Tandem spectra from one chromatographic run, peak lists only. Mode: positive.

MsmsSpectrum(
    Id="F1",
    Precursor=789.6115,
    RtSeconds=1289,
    ms2=[(104.101, 6), (109.101, 5), (117.067, 9), (125.000, 17), (126.000, 9), (184.073, 8), (306.276, 5), (308.281, 7), (316.096, 7), (494.332, 8), (531.390, 6), (566.252, 5), (578.255, 6), (585.466, 6), (589.877, 10), (605.525, 5), (649.512, 100), (650.509, 32), (651.536, 12), (651.719, 5), (676.485, 5), (723.524, 5), (737.458, 5), (772.547, 9), (773.711, 5), (780.565, 9), (787.637, 5), (789.609, 100)]
)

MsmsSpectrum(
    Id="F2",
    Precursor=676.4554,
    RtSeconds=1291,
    ms2=[(86.089, 3), (104.100, 3), (109.103, 2), (110.099, 2), (124.996, 6), (184.071, 5), (290.133, 2), (362.981, 2), (367.988, 2), (375.009, 2), (399.210, 2), (435.250, 2), (436.500, 2), (451.162, 2), (478.301, 2), (495.011, 2), (506.830, 2), (517.334, 2), (546.321, 2), (599.577, 2), (640.352, 2), (643.417, 2), (645.323, 2), (657.505, 2), (673.230, 2), (674.137, 2), (674.516, 5), (676.448, 100)]
)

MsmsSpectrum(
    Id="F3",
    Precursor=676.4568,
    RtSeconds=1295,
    ms2=[(98.977, 4), (103.874, 1), (104.109, 2), (124.993, 7), (184.078, 5), (185.082, 2), (207.203, 2), (270.840, 2), (308.295, 1), (352.272, 1), (357.361, 2), (372.213, 1), (387.286, 2), (394.201, 2), (426.781, 2), (459.325, 1), (490.250, 2), (497.319, 1), (499.773, 2), (518.712, 2), (564.270, 2), (611.327, 1), (656.610, 2), (662.444, 3), (672.850, 1), (673.536, 1), (674.454, 7), (676.449, 100)]
)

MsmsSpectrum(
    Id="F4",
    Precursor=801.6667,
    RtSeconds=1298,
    ms2=[(102.092, 14), (107.076, 10), (124.994, 9), (146.975, 10), (184.070, 24), (262.941, 10), (264.011, 9), (265.995, 10), (266.994, 8), (284.996, 9), (338.199, 10), (361.282, 8), (395.955, 9), (468.318, 9), (520.506, 8), (587.320, 7), (601.537, 12), (619.531, 8), (636.630, 10), (746.535, 13), (747.468, 22), (766.432, 7), (784.580, 11), (785.562, 15), (786.600, 11), (787.585, 9), (790.817, 12), (801.666, 100)]
)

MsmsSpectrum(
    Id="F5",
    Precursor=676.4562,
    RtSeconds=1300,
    ms2=[(98.971, 3), (104.104, 2), (105.122, 2), (109.091, 2), (124.995, 18), (184.072, 4), (327.164, 2), (391.227, 1), (416.163, 2), (441.218, 2), (494.422, 1), (497.336, 2), (498.327, 1), (506.245, 1), (520.374, 2), (523.382, 2), (560.397, 2), (583.417, 1), (595.322, 1), (632.997, 2), (641.709, 2), (646.382, 2), (657.517, 2), (661.421, 1), (672.688, 2), (673.517, 8), (674.525, 10), (676.450, 100)]
)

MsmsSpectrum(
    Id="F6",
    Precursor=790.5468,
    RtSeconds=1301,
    ms2=[(91.048, 6), (105.063, 7), (124.990, 16), (340.275, 4), (649.513, 100), (650.517, 56), (651.527, 31), (780.614, 6), (790.551, 31)]
)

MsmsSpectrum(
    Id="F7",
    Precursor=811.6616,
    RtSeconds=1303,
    ms2=[(91.051, 5), (98.975, 9), (104.103, 6), (109.097, 6), (124.999, 31), (129.069, 5), (158.057, 5), (184.067, 27), (330.121, 4), (341.304, 7), (526.339, 4), (528.328, 10), (535.239, 5), (600.224, 4), (627.533, 100), (628.536, 51), (629.529, 18), (673.535, 5), (694.298, 5), (808.568, 6), (811.661, 45)]
)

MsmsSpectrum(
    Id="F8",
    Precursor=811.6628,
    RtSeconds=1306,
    ms2=[(104.102, 9), (123.087, 5), (124.999, 27), (184.073, 20), (341.292, 12), (343.309, 6), (374.256, 5), (421.264, 5), (441.248, 4), (479.327, 6), (506.353, 8), (532.158, 5), (627.531, 100), (628.526, 43), (629.530, 18), (630.539, 6), (721.768, 5), (794.605, 5), (808.594, 4), (811.660, 65)]
)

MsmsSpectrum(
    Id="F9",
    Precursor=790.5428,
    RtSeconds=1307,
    ms2=[(124.991, 7), (354.274, 4), (649.515, 98), (650.518, 100), (651.529, 23), (652.510, 6), (779.573, 5)]
)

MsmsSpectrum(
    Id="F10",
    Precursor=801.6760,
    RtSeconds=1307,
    ms2=[(95.077, 11), (102.087, 14), (104.101, 21), (135.115, 11), (262.013, 13), (267.005, 11), (283.993, 37), (298.013, 12), (314.901, 11), (327.039, 15), (522.534, 12), (547.244, 14), (549.281, 13), (622.530, 10), (656.262, 12), (738.523, 10), (744.545, 15), (746.574, 26), (767.492, 20), (768.471, 11), (783.591, 11), (784.571, 59), (785.572, 24), (786.574, 20), (788.557, 12), (797.581, 14), (799.636, 20), (801.672, 100)]
)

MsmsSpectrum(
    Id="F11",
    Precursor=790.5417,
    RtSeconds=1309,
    ms2=[(98.979, 7), (109.094, 6), (124.995, 9), (354.296, 6), (649.514, 80), (650.520, 100), (651.526, 18), (653.540, 7), (790.550, 21)]
)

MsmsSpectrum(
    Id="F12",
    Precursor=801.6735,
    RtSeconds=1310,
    ms2=[(105.061, 27), (184.067, 26), (284.007, 55), (285.004, 19), (378.146, 30), (394.111, 17), (444.324, 19), (504.199, 22), (504.320, 40), (520.521, 21), (520.646, 30), (528.342, 19), (547.257, 52), (596.534, 23), (607.393, 22), (622.508, 22), (728.183, 22), (746.581, 30), (756.648, 18), (759.579, 19), (767.490, 39), (768.486, 18), (781.651, 18), (784.575, 100), (785.565, 35), (786.473, 28), (787.449, 20), (796.631, 20)]
)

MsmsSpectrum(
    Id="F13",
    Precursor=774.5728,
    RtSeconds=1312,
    ms2=[(92.053, 3), (95.081, 3), (98.977, 3), (104.104, 3), (107.088, 3), (124.995, 8), (126.004, 4), (184.068, 11), (185.083, 2), (260.013, 4), (266.161, 3), (285.234, 2), (337.263, 2), (341.292, 3), (496.210, 3), (497.360, 3), (500.600, 2), (590.894, 2), (591.240, 3), (637.597, 2), (639.347, 2), (676.456, 2), (712.442, 2), (715.596, 2), (718.467, 2), (747.575, 3), (764.410, 2), (774.565, 100)]
)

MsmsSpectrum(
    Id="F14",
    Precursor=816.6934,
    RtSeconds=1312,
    ms2=[(86.085, 25), (98.976, 23), (119.091, 21), (124.118, 22), (124.994, 34), (146.977, 20), (184.085, 30), (264.262, 14), (489.233, 16), (535.482, 15), (569.930, 16), (578.249, 20), (609.035, 16), (609.523, 17), (625.782, 18), (718.468, 22), (758.557, 25), (759.554, 40), (761.440, 17), (767.461, 15), (768.446, 15), (785.593, 30), (786.563, 15), (799.648, 17), (800.577, 20), (804.532, 22), (806.578, 16), (816.695, 100)]
)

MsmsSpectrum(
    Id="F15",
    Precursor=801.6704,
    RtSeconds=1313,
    ms2=[(98.979, 20), (104.110, 38), (108.085, 13), (121.087, 19), (124.998, 41), (184.103, 24), (185.073, 19), (265.232, 17), (282.998, 23), (313.273, 16), (439.325, 15), (532.385, 12), (567.349, 15), (584.667, 12), (621.479, 13), (661.442, 25), (743.456, 18), (745.446, 19), (747.575, 13), (762.474, 13), (783.518, 13), (784.590, 34), (785.572, 66), (786.578, 16), (787.901, 12), (788.887, 12), (799.707, 13), (801.682, 100)]
)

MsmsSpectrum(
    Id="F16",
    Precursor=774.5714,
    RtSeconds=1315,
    ms2=[(95.082, 3), (98.972, 2), (104.099, 8), (124.996, 4), (184.069, 4), (201.005, 1), (265.251, 2), (294.024, 2), (316.083, 2), (416.278, 2), (437.170, 3), (437.301, 2), (498.360, 1), (508.168, 2), (513.318, 2), (593.422, 2), (617.529, 1), (642.952, 1), (647.018, 1), (683.320, 1), (716.451, 3), (717.422, 3), (718.493, 3), (721.375, 2), (746.589, 2), (756.603, 2), (772.442, 2), (774.567, 100)]
)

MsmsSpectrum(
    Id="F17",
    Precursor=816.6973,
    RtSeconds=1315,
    ms2=[(98.978, 14), (109.090, 10), (119.090, 9), (124.997, 24), (184.066, 8), (294.099, 7), (328.310, 10), (405.051, 9), (429.230, 11), (493.359, 9), (500.168, 10), (565.291, 9), (577.100, 8), (600.468, 8), (622.459, 10), (675.681, 11), (709.522, 9), (727.347, 13), (758.570, 8), (759.530, 10), (760.484, 10), (772.545, 9), (782.596, 10), (784.562, 15), (784.709, 12), (799.628, 9), (800.553, 7), (816.688, 100)]
)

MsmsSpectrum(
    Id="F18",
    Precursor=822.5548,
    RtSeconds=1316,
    ms2=[(95.081, 19), (104.099, 32), (283.025, 28), (285.003, 16), (316.841, 16), (429.893, 15), (460.179, 13), (479.314, 15), (502.365, 22), (570.207, 13), (666.437, 15), (689.982, 17), (717.049, 26), (733.393, 14), (739.440, 14), (763.487, 26), (764.463, 18), (765.479, 54), (766.485, 17), (767.456, 12), (768.789, 18), (782.560, 31), (782.755, 15), (786.567, 12), (805.567, 15), (806.475, 15), (816.149, 26), (822.544, 100)]
)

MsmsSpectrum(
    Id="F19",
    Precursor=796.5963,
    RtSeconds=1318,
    ms2=[(104.107, 6), (118.869, 1), (125.002, 10), (125.121, 2), (169.096, 1), (184.072, 16), (204.057, 1), (284.257, 1), (462.302, 2), (465.210, 3), (502.316, 2), (546.720, 2), (613.475, 1), (645.352, 1), (662.622, 3), (673.489, 2), (700.613, 1), (713.406, 2), (738.509, 1), (745.406, 1), (753.254, 2), (774.616, 1), (780.510, 1), (781.646, 2), (782.646, 2), (784.559, 4), (786.580, 4), (796.599, 100)]
)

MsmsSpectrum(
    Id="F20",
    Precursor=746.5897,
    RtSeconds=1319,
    ms2=[(104.099, 1), (105.109, 1), (109.099, 1), (124.996, 3), (184.073, 4), (286.292, 1), (311.255, 1), (341.316, 1), (359.236, 1), (389.325, 1), (411.240, 1), (489.225, 1), (547.318, 1), (584.469, 1), (603.496, 1), (609.490, 1), (625.347, 1), (625.964, 1), (647.388, 1), (701.636, 1), (702.325, 1), (711.601, 1), (726.557, 1), (727.554, 1), (743.616, 2), (744.320, 1), (744.583, 5), (746.587, 100)]
)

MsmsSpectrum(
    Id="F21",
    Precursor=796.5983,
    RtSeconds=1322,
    ms2=[(98.977, 4), (104.100, 4), (124.999, 14), (126.000, 2), (184.072, 11), (185.079, 2), (297.988, 1), (368.842, 2), (434.137, 1), (438.306, 2), (486.166, 2), (527.320, 2), (537.343, 1), (578.329, 2), (642.098, 2), (660.651, 2), (691.834, 2), (737.633, 1), (748.430, 2), (748.730, 2), (772.512, 1), (778.349, 1), (780.551, 3), (781.622, 2), (782.547, 2), (785.610, 1), (786.574, 2), (796.599, 100)]
)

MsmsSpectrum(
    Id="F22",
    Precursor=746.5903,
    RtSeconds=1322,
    ms2=[(98.977, 2), (104.098, 1), (124.995, 8), (184.088, 3), (185.076, 1), (226.910, 1), (279.348, 1), (282.349, 1), (299.267, 1), (310.313, 1), (365.376, 1), (371.099, 1), (470.278, 1), (478.303, 1), (482.344, 1), (547.322, 1), (560.424, 1), (603.530, 1), (629.127, 1), (644.437, 1), (672.160, 1), (683.500, 1), (687.207, 1), (722.359, 1), (742.460, 1), (743.579, 2), (744.570, 5), (746.587, 100)]
)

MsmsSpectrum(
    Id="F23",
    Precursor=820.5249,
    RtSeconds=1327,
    ms2=[(104.100, 2), (111.125, 2), (122.114, 3), (266.990, 3), (282.076, 3), (284.997, 2), (430.186, 2), (472.165, 2), (493.934, 2), (505.242, 4), (536.659, 2), (550.172, 3), (638.448, 4), (725.546, 2), (761.448, 5), (761.786, 3), (762.454, 31), (763.457, 23), (764.466, 3), (765.469, 4), (785.449, 3), (800.725, 3), (804.126, 2), (806.489, 3), (817.363, 2), (818.442, 2), (818.725, 2), (820.522, 100)]
)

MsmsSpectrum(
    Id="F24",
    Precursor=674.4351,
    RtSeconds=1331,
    ms2=[(86.086, 1), (98.979, 3), (104.100, 1), (108.082, 2), (124.995, 9), (128.056, 1), (179.107, 1), (184.060, 3), (315.966, 1), (327.219, 2), (342.293, 1), (415.241, 1), (423.176, 1), (423.429, 1), (424.709, 1), (434.874, 1), (459.284, 2), (489.248, 2), (492.656, 1), (512.111, 1), (587.312, 1), (613.281, 2), (657.600, 1), (670.523, 1), (670.706, 1), (672.353, 3), (672.511, 2), (674.437, 100)]
)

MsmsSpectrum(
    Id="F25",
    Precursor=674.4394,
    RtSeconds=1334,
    ms2=[(104.105, 4), (124.996, 2), (135.112, 1), (184.072, 8), (327.197, 1), (354.092, 1), (359.106, 1), (459.286, 2), (461.283, 1), (484.059, 1), (485.717, 2), (525.346, 1), (531.334, 1), (614.300, 1), (615.003, 1), (615.275, 1), (620.372, 1), (634.409, 1), (645.491, 1), (658.537, 1), (659.442, 1), (667.615, 1), (669.489, 1), (671.068, 1), (671.848, 1), (672.350, 1), (672.506, 3), (674.439, 100)]
)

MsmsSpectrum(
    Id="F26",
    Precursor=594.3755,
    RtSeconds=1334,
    ms2=[(86.088, 3), (98.975, 7), (104.101, 10), (124.996, 19), (146.976, 2), (184.074, 5), (233.160, 1), (281.694, 1), (287.823, 2), (348.958, 1), (353.295, 1), (361.837, 2), (409.352, 2), (496.325, 2), (524.990, 2), (534.499, 2), (547.312, 2), (588.592, 3), (591.039, 2), (591.156, 3), (592.178, 1), (592.448, 2), (592.545, 2), (594.378, 100)]
)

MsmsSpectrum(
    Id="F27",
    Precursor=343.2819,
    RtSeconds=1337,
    ms2=[(124.110, 11), (124.996, 9), (133.099, 9), (177.102, 10), (263.849, 5), (264.269, 100), (264.760, 6), (264.938, 5), (265.263, 37), (327.198, 63), (328.208, 8)]
)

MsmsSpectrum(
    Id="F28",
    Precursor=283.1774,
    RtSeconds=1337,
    ms2=[(66.901, 10), (104.044, 69), (117.066, 35), (125.010, 100), (154.037, 68)]
)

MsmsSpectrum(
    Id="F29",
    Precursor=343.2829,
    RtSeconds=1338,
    ms2=[(98.980, 100), (124.106, 25), (124.992, 40), (142.844, 17), (257.256, 29), (263.058, 5), (263.879, 5), (264.104, 9), (264.272, 87), (265.256, 66), (266.135, 5), (268.096, 22), (278.112, 15), (326.845, 10), (327.057, 5), (327.204, 92), (328.215, 35), (340.382, 6), (341.227, 12)]
)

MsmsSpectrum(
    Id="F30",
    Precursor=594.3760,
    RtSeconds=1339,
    ms2=[(98.977, 4), (104.107, 7), (125.003, 18), (125.125, 1), (184.103, 3), (185.069, 3), (279.226, 2), (287.152, 2), (296.208, 2), (415.087, 4), (425.861, 2), (454.364, 2), (454.943, 1), (474.658, 1), (478.349, 2), (497.346, 2), (513.961, 2), (561.503, 1), (575.427, 1), (591.048, 1), (591.357, 1), (591.861, 1), (594.377, 100)]
)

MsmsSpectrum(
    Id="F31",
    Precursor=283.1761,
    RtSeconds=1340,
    ms2=[(88.034, 31), (104.049, 100), (118.060, 50), (163.992, 21), (168.058, 71), (268.769, 64)]
)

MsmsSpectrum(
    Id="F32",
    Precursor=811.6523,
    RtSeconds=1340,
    ms2=[(93.059, 15), (98.981, 23), (109.097, 9), (119.075, 14), (124.995, 41), (126.004, 16), (184.073, 68), (313.307, 12), (313.758, 8), (318.141, 13), (341.341, 13), (342.307, 13), (354.300, 15), (365.968, 14), (390.252, 12), (478.325, 13), (497.282, 13), (526.318, 16), (549.380, 9), (558.323, 9), (627.523, 90), (628.534, 40), (629.523, 17), (723.805, 13), (794.641, 21), (804.598, 10), (809.291, 12), (811.651, 100)]
)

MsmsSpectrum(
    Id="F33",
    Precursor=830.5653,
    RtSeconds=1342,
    ms2=[(98.984, 31), (104.117, 23), (124.995, 30), (264.266, 15), (492.485, 66), (493.473, 20), (501.553, 16), (526.395, 12), (594.368, 100), (595.380, 56), (603.900, 14), (634.402, 61), (635.406, 15), (635.525, 22), (636.384, 18), (648.508, 15), (674.693, 17), (675.420, 52), (676.357, 13), (683.405, 24), (703.573, 17), (716.490, 12), (776.510, 17), (786.547, 15), (815.599, 30), (816.577, 52), (825.516, 14), (830.574, 68)]
)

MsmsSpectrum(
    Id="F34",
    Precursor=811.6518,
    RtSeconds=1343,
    ms2=[(95.079, 15), (104.132, 16), (121.065, 12), (184.078, 46), (262.260, 12), (294.109, 10), (306.901, 11), (342.314, 21), (369.329, 13), (377.283, 9), (478.335, 12), (479.335, 8), (526.327, 8), (527.313, 18), (603.728, 11), (611.213, 14), (612.578, 12), (616.320, 10), (627.107, 8), (627.530, 75), (628.528, 73), (628.679, 12), (629.561, 12), (714.471, 15), (727.568, 10), (785.534, 10), (809.908, 11), (811.660, 100)]
)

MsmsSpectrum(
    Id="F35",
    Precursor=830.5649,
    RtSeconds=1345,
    ms2=[(86.086, 13), (105.099, 22), (124.992, 18), (171.132, 20), (183.235, 8), (184.113, 10), (314.312, 10), (402.221, 15), (470.227, 10), (486.672, 14), (491.317, 12), (526.328, 27), (535.488, 12), (594.386, 45), (595.386, 12), (634.429, 27), (635.404, 11), (635.581, 18), (637.413, 9), (638.363, 16), (674.417, 30), (675.438, 25), (700.647, 11), (715.462, 10), (813.504, 9), (814.362, 11), (826.240, 8), (830.553, 100)]
)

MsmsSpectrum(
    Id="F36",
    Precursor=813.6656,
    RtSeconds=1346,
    ms2=[(60.985, 17), (86.087, 20), (100.080, 25), (104.111, 15), (124.994, 30), (133.096, 12), (142.912, 19), (184.127, 24), (354.272, 13), (355.309, 13), (370.313, 13), (627.500, 16), (628.543, 25), (629.544, 24), (630.524, 26), (660.584, 10), (674.403, 15), (675.532, 14), (708.675, 16), (755.446, 16), (758.588, 17), (782.544, 19), (783.593, 15), (785.527, 12), (797.659, 13), (798.553, 25), (804.569, 27), (813.661, 100)]
)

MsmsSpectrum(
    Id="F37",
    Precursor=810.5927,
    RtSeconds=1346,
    ms2=[(86.089, 11), (98.981, 9), (104.115, 11), (124.995, 39), (184.072, 16), (306.308, 8), (318.031, 8), (335.999, 8), (343.281, 11), (367.122, 7), (390.877, 8), (448.196, 7), (524.382, 10), (528.322, 8), (542.137, 9), (627.365, 8), (627.538, 66), (627.763, 10), (628.556, 23), (641.302, 7), (671.794, 8), (679.774, 12), (684.116, 11), (716.808, 7), (747.917, 7), (796.735, 7), (808.660, 8), (810.600, 100)]
)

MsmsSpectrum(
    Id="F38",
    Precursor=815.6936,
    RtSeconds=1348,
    ms2=[(98.969, 10), (109.098, 8), (184.121, 8), (319.060, 14), (333.923, 10), (407.311, 10), (480.379, 8), (506.136, 10), (558.424, 9), (580.286, 12), (599.503, 8), (628.219, 6), (631.097, 12), (632.561, 6), (657.557, 9), (674.521, 6), (679.569, 10), (758.724, 14), (759.811, 6), (760.579, 13), (761.428, 8), (767.445, 7), (770.395, 9), (782.575, 8), (801.971, 15), (806.549, 10), (812.904, 6), (815.688, 100)]
)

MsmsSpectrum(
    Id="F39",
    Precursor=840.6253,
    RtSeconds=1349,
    ms2=[(184.079, 5), (321.955, 5), (393.017, 6), (600.626, 4), (702.452, 6), (706.346, 5), (781.894, 5), (782.557, 52), (783.566, 100), (784.574, 43), (785.139, 5), (785.579, 21), (798.479, 9), (808.550, 8)]
)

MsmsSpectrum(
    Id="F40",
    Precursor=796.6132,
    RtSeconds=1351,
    ms2=[(74.942, 2), (91.086, 5), (98.984, 2), (124.999, 8), (184.075, 8), (185.066, 2), (306.987, 3), (344.069, 2), (349.247, 2), (603.571, 2), (656.373, 2), (660.704, 2), (672.579, 2), (712.664, 2), (750.500, 2), (779.568, 2), (780.553, 1), (781.547, 2), (781.683, 2), (782.612, 1), (786.336, 2), (791.714, 1), (792.237, 2), (792.786, 2), (793.683, 1), (794.030, 1), (794.880, 1), (796.609, 100)]
)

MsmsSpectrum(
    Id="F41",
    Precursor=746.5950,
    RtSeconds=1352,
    ms2=[(87.095, 1), (98.984, 3), (104.105, 2), (124.996, 6), (126.005, 2), (166.035, 2), (184.076, 9), (348.158, 2), (359.250, 2), (365.277, 2), (421.362, 1), (429.385, 1), (463.874, 2), (480.332, 1), (496.352, 1), (545.126, 2), (547.350, 4), (564.411, 1), (602.517, 2), (609.492, 2), (685.464, 1), (703.556, 1), (704.647, 1), (726.577, 2), (738.997, 2), (743.546, 6), (744.573, 17), (746.592, 100)]
)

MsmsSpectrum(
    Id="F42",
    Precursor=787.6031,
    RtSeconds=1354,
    ms2=[(104.100, 3), (109.109, 3), (120.961, 2), (125.006, 4), (184.075, 3), (258.075, 2), (283.158, 2), (354.134, 3), (357.328, 2), (398.910, 2), (441.981, 3), (444.901, 3), (503.333, 2), (569.936, 3), (600.469, 2), (604.531, 3), (633.890, 2), (635.142, 3), (649.512, 30), (650.521, 3), (675.445, 2), (713.824, 2), (732.554, 3), (771.375, 2), (772.610, 2), (784.281, 3), (785.738, 2), (787.600, 100)]
)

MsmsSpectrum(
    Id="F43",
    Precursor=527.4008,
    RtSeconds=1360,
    ms2=[(119.083, 31), (125.004, 29), (133.087, 94), (297.317, 34), (309.176, 45), (327.234, 66), (341.338, 61), (342.349, 27), (353.202, 31), (384.232, 100), (385.343, 53), (397.179, 26), (398.222, 35), (415.264, 80), (421.249, 30), (429.390, 71), (448.508, 34), (459.272, 85), (497.832, 34), (503.313, 31), (505.355, 34), (509.413, 32), (512.407, 26), (520.330, 27), (524.625, 36)]
)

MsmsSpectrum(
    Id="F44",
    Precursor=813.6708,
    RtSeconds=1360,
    ms2=[(104.102, 27), (105.062, 7), (125.002, 29), (159.143, 5), (184.074, 24), (185.075, 5), (322.025, 10), (344.302, 6), (381.783, 5), (465.353, 7), (514.181, 8), (552.297, 5), (629.547, 18), (630.538, 7), (632.293, 6), (675.581, 6), (684.236, 11), (702.586, 7), (758.555, 6), (759.549, 5), (768.580, 9), (770.647, 9), (770.932, 11), (796.657, 9), (797.678, 6), (807.557, 6), (809.385, 5), (813.666, 100)]
)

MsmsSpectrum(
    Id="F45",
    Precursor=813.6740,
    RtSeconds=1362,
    ms2=[(104.110, 20), (109.097, 11), (115.046, 7), (125.001, 53), (184.073, 47), (262.272, 10), (289.249, 9), (313.301, 9), (341.310, 9), (342.308, 31), (362.409, 7), (430.240, 9), (496.334, 8), (504.249, 7), (579.260, 8), (586.490, 7), (628.532, 15), (629.532, 69), (702.507, 8), (716.530, 11), (768.701, 8), (769.629, 8), (783.604, 8), (797.647, 11), (798.552, 11), (804.586, 6), (809.325, 6), (813.666, 100)]
)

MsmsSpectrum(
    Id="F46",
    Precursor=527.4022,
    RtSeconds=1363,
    ms2=[(96.092, 30), (133.084, 53), (209.814, 20), (243.129, 42), (261.123, 30), (298.326, 40), (309.191, 42), (327.195, 100), (353.171, 20), (363.947, 21), (371.085, 27), (385.392, 29), (386.371, 27), (411.977, 24), (415.240, 25), (429.411, 20), (443.281, 34), (458.317, 26), (476.296, 20), (493.377, 34), (495.395, 22), (503.320, 78), (504.292, 30), (507.245, 24), (509.425, 30), (511.231, 44), (524.585, 33), (525.321, 27)]
)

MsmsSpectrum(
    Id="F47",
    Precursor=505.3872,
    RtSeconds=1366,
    ms2=[(102.988, 19), (107.084, 58), (134.088, 38), (248.914, 33), (283.167, 32), (292.245, 25), (303.242, 45), (353.208, 61), (362.289, 31), (363.259, 26), (365.263, 100), (366.266, 56), (367.272, 70), (375.402, 17), (385.366, 27), (391.307, 15), (395.212, 29), (398.252, 34), (419.106, 17), (429.778, 32), (431.248, 34), (459.278, 50), (460.304, 30), (469.397, 26), (481.260, 43), (487.300, 25), (492.429, 35), (503.299, 73)]
)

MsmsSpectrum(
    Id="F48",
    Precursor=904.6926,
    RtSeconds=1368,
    ms2=[(133.082, 65), (207.780, 40), (264.268, 18), (283.996, 100), (301.273, 47), (306.975, 54), (307.972, 33), (331.967, 35), (346.782, 16), (384.905, 23), (386.369, 67), (409.311, 77), (429.013, 25), (472.694, 40), (501.370, 21), (522.886, 30), (557.311, 58), (571.364, 23), (608.269, 37), (718.922, 26), (781.499, 70), (782.537, 21), (821.489, 60), (834.471, 51), (862.440, 53), (873.247, 44), (889.458, 32), (902.293, 18)]
)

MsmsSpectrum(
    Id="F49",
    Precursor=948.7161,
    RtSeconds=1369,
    ms2=[(111.107, 30), (132.139, 35), (269.221, 60), (309.268, 82), (356.034, 30), (360.379, 28), (398.241, 63), (428.194, 45), (525.258, 100), (525.884, 50), (527.324, 37), (527.478, 50), (608.225, 58), (680.397, 47), (755.549, 15), (756.548, 48), (813.693, 12), (830.607, 82), (930.076, 30), (932.767, 45), (933.675, 42), (935.516, 35), (935.711, 45), (936.680, 15), (945.106, 15)]
)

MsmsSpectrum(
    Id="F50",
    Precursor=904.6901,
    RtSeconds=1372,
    ms2=[(283.028, 40), (305.983, 100), (306.971, 35), (429.253, 92), (439.190, 46), (517.157, 48), (606.450, 33), (606.619, 52), (624.179, 40), (627.525, 46), (632.499, 85), (633.055, 27), (702.505, 52), (724.021, 31), (732.572, 62), (756.606, 60), (762.487, 77), (765.750, 58), (769.512, 46), (770.479, 62), (773.021, 31), (783.559, 29), (818.646, 63), (838.708, 37), (873.174, 50), (874.437, 56), (888.485, 42), (889.448, 54)]
)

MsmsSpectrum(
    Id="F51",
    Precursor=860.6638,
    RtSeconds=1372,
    ms2=[(288.977, 21), (293.969, 28), (298.123, 23), (307.160, 17), (308.978, 22), (353.078, 18), (386.396, 21), (406.060, 21), (415.291, 20), (450.353, 17), (496.486, 30), (519.484, 76), (520.490, 18), (542.484, 17), (580.480, 22), (644.498, 17), (707.997, 22), (725.512, 21), (726.578, 17), (752.862, 16), (798.504, 19), (802.873, 31), (843.590, 18), (844.635, 100), (844.864, 19), (845.427, 16), (845.639, 26), (860.665, 20)]
)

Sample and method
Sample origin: Homo sapiens
MS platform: micrOTOF-Q II
Preparation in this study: Venous blood extracted with acetonitrile-methanol (1:1); reverse phase C18 LC, electrospray positive mode on a micrOTOF-Q II.
Run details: extract: acetonitrile-methanol (1:1); material: blood; clinical group: COVID-19 (SARS-CoV-2), hospitalized; method: reverse phase C18, ESI positive, micrOTOF-Q II
Title: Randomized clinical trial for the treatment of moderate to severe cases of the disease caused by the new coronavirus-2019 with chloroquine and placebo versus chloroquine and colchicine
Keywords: SARS-CoV-2, Covid-19, chloroquine, colchicine, CoronaMassKB
